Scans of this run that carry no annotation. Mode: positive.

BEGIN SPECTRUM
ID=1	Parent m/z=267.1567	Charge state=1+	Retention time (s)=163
MZ intensity
54.9800 41
57.0280 98
66.9340 37
68.9740 36
84.9320 38
97.0640 42
98.9680 38
109.0450 47
164.9420 36
249.1791 100
END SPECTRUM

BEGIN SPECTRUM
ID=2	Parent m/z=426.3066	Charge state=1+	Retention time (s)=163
MZ intensity
100.0410 13
101.0530 38
142.0640 6
229.0260 100
271.1410 54
272.2050 8
326.1341 7
349.0910 25
391.1880 7
414.9480 8
END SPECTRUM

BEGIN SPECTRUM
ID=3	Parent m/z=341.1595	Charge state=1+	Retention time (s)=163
MZ intensity
54.9130 14
56.9900 5
73.0001 100
81.0710 5
91.0100 100
99.0250 92
146.9960 5
161.1201 5
285.3430 4
325.0161 44
END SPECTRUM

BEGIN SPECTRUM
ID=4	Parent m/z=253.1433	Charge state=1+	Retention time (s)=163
MZ intensity
57.0010 57
69.0070 28
85.1100 28
95.0700 23
98.9941 100
109.1480 21
123.1480 53
141.0280 89
178.9211 21
196.9830 61
END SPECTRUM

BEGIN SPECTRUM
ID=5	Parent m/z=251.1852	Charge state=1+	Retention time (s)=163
MZ intensity
56.9800 33
58.9160 100
59.9510 22
101.0050 33
148.9620 30
193.0740 20
196.0020 15
224.0820 18
229.0530 16
235.1870 62
END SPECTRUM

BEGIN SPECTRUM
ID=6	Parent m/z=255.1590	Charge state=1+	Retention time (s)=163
MZ intensity
54.9460 46
56.9921 100
68.9690 58
71.0800 49
83.0271 64
97.0601 55
109.1040 46
135.0090 41
199.1010 48
236.9921 53
END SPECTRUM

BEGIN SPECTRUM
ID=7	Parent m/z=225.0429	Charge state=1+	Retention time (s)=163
MZ intensity
54.9071 100
57.0051 5
73.0321 21
83.0130 56
95.0660 4
107.0640 5
109.0640 6
121.0220 5
123.0490 8
209.0820 11
END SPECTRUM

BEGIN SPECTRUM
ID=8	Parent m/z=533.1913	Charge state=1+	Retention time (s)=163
MZ intensity
148.9761 28
167.0540 39
221.0850 56
222.1500 54
225.0831 73
225.9831 89
239.0270 100
239.9450 26
299.9330 40
449.4951 25
END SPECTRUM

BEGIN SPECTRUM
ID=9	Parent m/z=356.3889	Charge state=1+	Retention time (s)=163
MZ intensity
57.0451 34
69.0370 24
71.0710 29
73.0570 79
74.0541 34
90.9611 70
249.1030 29
284.9970 45
285.8010 52
286.2170 100
END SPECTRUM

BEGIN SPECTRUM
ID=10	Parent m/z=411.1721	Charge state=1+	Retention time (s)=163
MZ intensity
133.1540 10
231.0741 17
272.9940 17
297.1850 9
327.0750 100
353.4270 18
357.3670 9
369.0651 25
393.1370 10
411.1660 77
END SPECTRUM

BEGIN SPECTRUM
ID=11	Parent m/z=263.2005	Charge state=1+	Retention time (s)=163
MZ intensity
56.9930 84
95.1130 74
97.0510 59
109.0600 97
121.0960 59
123.0400 80
149.1800 60
174.9880 60
216.9610 73
245.1280 100
END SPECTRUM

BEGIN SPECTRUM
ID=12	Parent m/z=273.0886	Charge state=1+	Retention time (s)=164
MZ intensity
95.0480 26
107.0260 32
121.0380 27
123.0820 34
162.9911 42
197.1730 23
213.1090 42
215.0480 35
218.7771 22
255.1680 100
END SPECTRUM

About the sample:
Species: Homo sapiens
Acquired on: Orbitrap Eclipse
Material: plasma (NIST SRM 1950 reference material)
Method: MS/MS in quadrupole linear ion trap
Dataset: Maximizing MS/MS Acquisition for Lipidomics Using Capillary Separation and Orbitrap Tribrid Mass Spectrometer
